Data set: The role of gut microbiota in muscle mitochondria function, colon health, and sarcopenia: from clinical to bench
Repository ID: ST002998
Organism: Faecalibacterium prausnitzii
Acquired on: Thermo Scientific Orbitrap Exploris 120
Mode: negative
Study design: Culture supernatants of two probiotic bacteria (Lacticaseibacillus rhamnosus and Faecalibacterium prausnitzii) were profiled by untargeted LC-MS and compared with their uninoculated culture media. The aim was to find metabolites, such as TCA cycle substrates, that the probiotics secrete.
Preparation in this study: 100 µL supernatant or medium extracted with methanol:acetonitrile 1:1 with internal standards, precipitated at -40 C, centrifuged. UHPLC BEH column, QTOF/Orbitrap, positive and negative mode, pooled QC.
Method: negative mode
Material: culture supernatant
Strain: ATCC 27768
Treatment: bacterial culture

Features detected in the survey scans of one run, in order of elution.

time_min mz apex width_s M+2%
3.06 347.1 2.2e6 3 -
3.06 475.1 3.2e5 3 -
3.07 215.1 2.6e6 3 -
3.07 218.0 2.2e6 3 -
3.07 491.1 5.0e5 9 -
3.07 220.0 1.4e5 3 -
3.08 422.0 1.0e6 3 -
3.08 520.0 8.5e5 4 -
3.08 492.1 6.6e5 2 -
3.08 316.0 6.2e5 4 -
3.08 414.0 5.3e5 3 -
3.08 324.0 5.0e5 3 -
3.08 617.9 4.5e5 2 -
3.08 376.0 4.1e5 3 -
3.08 715.9 2.8e5 2 -
3.08 522.0 2.6e5 2 -
3.08 960.5 1.9e5 3 -
3.09 453.2 2.7e6 6 -
3.09 185.1 2.6e6 3 -
3.09 206.1 1.5e6 6 -
3.09 271.1 1.3e6 5 -
3.09 491.2 1.2e6 4 -
3.09 365.0 1.1e6 3 -
3.09 672.3 8.0e5 3 -
3.09 304.2 7.3e5 2 -
3.09 589.2 6.0e5 3 -
3.09 327.1 5.3e5 3 -
3.09 548.2 5.0e5 5 -
3.09 770.3 4.8e5 2 -
3.09 710.3 4.2e5 4 -
3.09 980.7 3.3e5 3 -
3.09 884.8 3.3e5 3 -
3.09 474.0 3.2e5 3 -
3.09 1082.6 2.9e5 3 -
3.09 435.0 2.6e5 4 -
3.09 687.1 2.5e5 3 -
3.09 1080.7 2.1e5 3 -
3.09 337.0 1.9e5 4 -
3.09 759.4 1.9e5 3 -
3.09 785.1 1.7e5 2 -
